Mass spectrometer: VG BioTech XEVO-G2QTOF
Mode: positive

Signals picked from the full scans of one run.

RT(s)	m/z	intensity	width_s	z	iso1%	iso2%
661	167.086	1.5e3	2	-	-	-
661	655.385	1.4e3	1	-	-	-
661	287.165	4.2e3	4	1	23	-
661	263.237	3.8e3	2	1	28	-
661	337.276	2.0e3	1	-	-	-
661	245.227	2.0e3	2	-	-	-
661	381.242	1.2e3	11	-	-	-
661	342.299	2.5e3	2	1	30	-
662	231.138	2.8e3	2	1	18	-
662	337.271	1.5e3	2	1	33	-
662	378.265	2.4e3	3	-	-	-
662	1007.532	1.2e3	4	1	57	-
662	129.070	3.4e3	2	1	9	-
662	361.237	2.5e4	3	1	27	-
662	259.170	1.7e4	3	1	23	4
662	185.096	6.4e3	4	-	-	-
662	547.358	1.2e3	2	-	-	-
663	406.295	2.0e4	4	1	29	5
663	399.193	3.5e4	3	-	-	-
663	401.194	4.2e3	3	-	-	-
663	383.219	2.1e3	3	-	-	-
663	716.566	1.3e3	5	-	-	-
663	400.196	8.9e3	3	-	-	-
663	557.095	1.4e3	4	-	-	-
664	510.435	1.3e3	2	1	31	-
664	422.386	1.2e3	3	-	-	-
665	641.443	2.9e3	1	1	37	-
665	679.399	4.6e3	2	1	47	23
665	686.501	1.6e3	2	-	-	-
665	279.093	1.2e3	8	-	-	-
667	375.173	2.4e3	2	-	-	-
667	337.216	3.0e3	1	1	24	-
667	235.149	2.6e3	2	1	22	-
667	599.425	3.9e3	1	-	-	-
667	581.420	2.3e3	2	-	-	-
667	799.441	5.2e3	2	1	58	-
668	256.265	9.0e3	2	1	19	-
668	625.273	1.9e3	1	-	-	-
668	263.144	1.5e3	2	1	24	-
669	623.280	4.0e3	2	-	-	-
669	621.272	3.0e4	2	1	44	-
669	1241.535	1.5e3	1	1	82	30
669	205.102	1.4e3	3	-	-	-
669	620.263	3.4e3	3	-	-	-
669	659.228	3.7e3	2	-	-	-
669	583.436	2.0e3	3	-	-	-
669	270.279	1.8e3	2	1	20	-
670	144.982	1.6e3	16	-	-	-
670	801.456	4.8e3	3	1	57	21
670	660.233	1.4e3	2	-	-	-
670	282.280	2.8e4	2	1	24	-
670	247.242	2.0e3	2	-	-	-
671	265.253	3.5e3	2	1	22	-
671	609.271	5.7e3	2	1	38	9
671	799.440	2.0e3	3	-	-	-
671	279.095	1.2e3	6	-	-	-
671	401.194	1.6e3	7	-	-	-
672	282.223	6.7e3	2	1	28	-
672	575.106	2.0e3	1	1	45	49
672	371.102	1.9e3	2	1	36	17
673	1088.618	1.7e3	1	-	-	-
673	1087.614	2.2e3	2	-	-	-
673	599.410	6.1e3	4	1	47	-
673	591.264	2.2e3	2	-	-	-
674	632.236	2.7e3	2	-	-	-
674	641.262	1.5e3	2	-	-	-
674	313.274	1.7e3	2	-	-	-
674	593.277	7.2e4	2	1	43	11
674	592.269	7.6e3	2	-	-	-
674	631.233	6.3e3	2	-	-	-
674	637.265	1.7e3	2	1	33	19
674	596.286	1.3e3	1	-	-	-
674	632.247	1.4e3	1	1	36	-
675	599.419	1.4e3	1	-	-	-
678	381.241	1.3e3	1	-	-	-
678	662.420	1.4e3	1	-	-	-
678	599.411	1.1e4	2	1	45	11
678	661.411	3.1e3	2	-	-	-
678	451.284	1.5e3	3	-	-	-
678	181.123	1.2e3	2	-	-	-
678	299.203	1.2e3	2	2	42	-
678	615.407	2.4e3	2	1	34	19
678	605.405	1.2e3	2	1	34	-
679	479.281	3.1e3	2	-	-	-
679	381.244	1.8e3	2	-	-	-
679	827.473	2.3e3	2	-	-	-
679	517.351	1.3e3	2	-	-	-
680	338.343	1.3e3	4	1	22	-
680	279.094	1.3e3	1	-	-	-
680	436.399	1.3e3	2	-	-	-
680	473.325	1.2e3	2	-	-	-
680	429.299	1.4e3	3	1	27	-
681	385.273	2.0e3	2	1	20	-
682	829.487	2.4e3	3	-	-	-
684	661.409	2.7e3	3	-	-	-
684	599.410	1.1e4	3	1	46	16
684	479.279	2.0e3	4	1	37	-
684	181.122	1.2e3	2	-	-	-
684	615.405	2.3e3	4	-	-	-
684	381.242	1.9e3	4	1	39	-
684	662.412	1.6e3	2	-	-	-
685	399.194	4.1e3	9	1	23	-
685	637.387	1.4e3	1	-	-	-
688	583.417	2.8e3	2	1	57	-
688	567.421	9.5e3	2	-	-	-
688	568.424	4.4e3	2	1	30	-
688	647.261	1.4e3	1	-	-	-
689	600.419	1.7e3	1	-	-	-
689	655.278	2.0e3	2	-	-	-
689	607.293	1.1e5	2	1	41	10
689	646.252	5.9e3	3	-	-	-
689	622.280	2.0e3	2	-	-	-
689	639.280	1.7e3	1	-	-	-
690	1213.575	4.5e3	1	1	80	41
690	639.286	1.5e3	1	-	-	-
690	623.289	1.3e3	1	-	-	-
690	606.286	5.5e3	3	-	-	-
690	1251.533	3.9e3	2	1	86	47
690	647.249	2.3e3	2	-	-	-
690	645.249	1.3e4	3	-	-	-
691	310.312	1.0e4	2	1	25	3
691	284.296	3.0e3	2	-	-	-
691	293.285	1.3e3	1	-	-	-
691	311.313	2.8e3	2	-	-	-
693	319.303	1.3e3	1	-	-	-
693	336.327	1.9e3	2	-	-	-
693	319.299	1.5e3	1	1	16	-
693	645.245	1.3e3	1	-	-	-
695	399.194	3.7e3	12	-	-	-
696	279.094	1.4e3	9	-	-	-
698	429.241	3.2e3	2	-	-	-
698	391.284	1.3e3	2	-	-	-
699	607.291	1.2e3	3	1	35	-
699	897.599	1.5e3	1	-	-	-
700	897.589	1.6e3	2	1	45	21
700	897.607	1.2e3	1	-	-	-
701	809.535	1.5e3	2	-	-	-
701	853.567	2.4e3	2	1	41	-
701	190.958	1.2e3	30	-	-	-
702	765.515	1.8e3	2	-	-	-
702	721.489	1.2e3	3	-	-	-
703	677.458	1.3e3	1	-	-	-
703	793.571	1.4e3	1	-	-	-
703	406.295	2.3e3	27	1	36	-
704	719.374	1.9e3	3	-	-	-
704	785.462	1.5e4	3	1	49	23
704	765.534	2.1e3	2	1	56	-
704	792.564	3.3e3	2	-	-	-
704	585.453	5.5e3	3	1	44	12
704	764.533	4.3e3	2	-	-	-
704	793.566	1.6e3	1	-	-	-
704	679.349	1.4e3	3	-	-	-
704	759.409	2.7e3	3	-	-	-
705	719.383	1.7e3	1	-	-	-
707	361.237	1.3e3	4	-	-	-
712	279.094	1.5e3	12	-	-	-
718	338.343	7.3e4	3	1	25	3
718	321.316	7.0e3	3	1	25	-
718	303.305	1.9e3	3	1	22	-
723	792.564	1.7e3	2	-	-	-
723	814.496	2.3e3	3	-	-	-
723	613.485	1.8e3	3	-	-	-
723	813.492	4.4e3	3	-	-	-
723	610.186	1.9e3	4	-	-	-
723	815.495	1.2e3	3	1	29	-
724	613.478	1.3e3	1	1	59	-
725	813.502	1.5e3	1	-	-	-
725	279.094	1.5e3	12	1	15	-
727	399.193	2.5e3	20	1	21	-
733	279.094	1.6e3	26	-	-	-
745	196.064	1.3e3	17	1	10	-
745	147.931	1.2e3	16	-	-	-
747	188.958	1.3e3	15	-	-	-
750	196.066	1.3e3	3	-	-	-
752	196.067	1.2e3	1	-	-	-
753	366.373	2.2e3	3	-	-	-
754	102.128	2.2e3	3	-	-	-
755	366.369	1.4e3	1	-	-	-
755	144.982	1.3e4	4	1	6	49
755	103.956	1.6e3	2	-	-	-
755	232.014	2.0e3	3	-	-	-
759	196.064	1.4e3	9	-	-	-
760	406.295	2.5e3	7	-	-	-
763	232.014	1.2e3	4	-	-	-
765	234.015	1.3e3	2	-	-	-
765	399.193	4.3e3	3	1	31	12
765	406.294	2.3e3	2	1	29	-
766	284.911	1.8e3	1	-	-	-
766	103.956	1.5e3	2	-	-	-
766	184.985	5.3e4	1	1	8	42
766	139.988	3.3e4	1	-	-	-
766	140.995	2.1e4	1	-	-	-
766	112.018	1.5e4	1	-	-	-
766	141.983	1.4e4	1	-	-	-
766	143.959	9.7e3	1	-	-	-
766	142.991	9.7e3	1	1	6	-
766	145.954	4.2e3	1	-	-	-
766	188.979	3.4e3	1	-	-	-
766	99.969	3.1e3	1	-	-	-
766	113.017	2.9e3	1	-	-	-
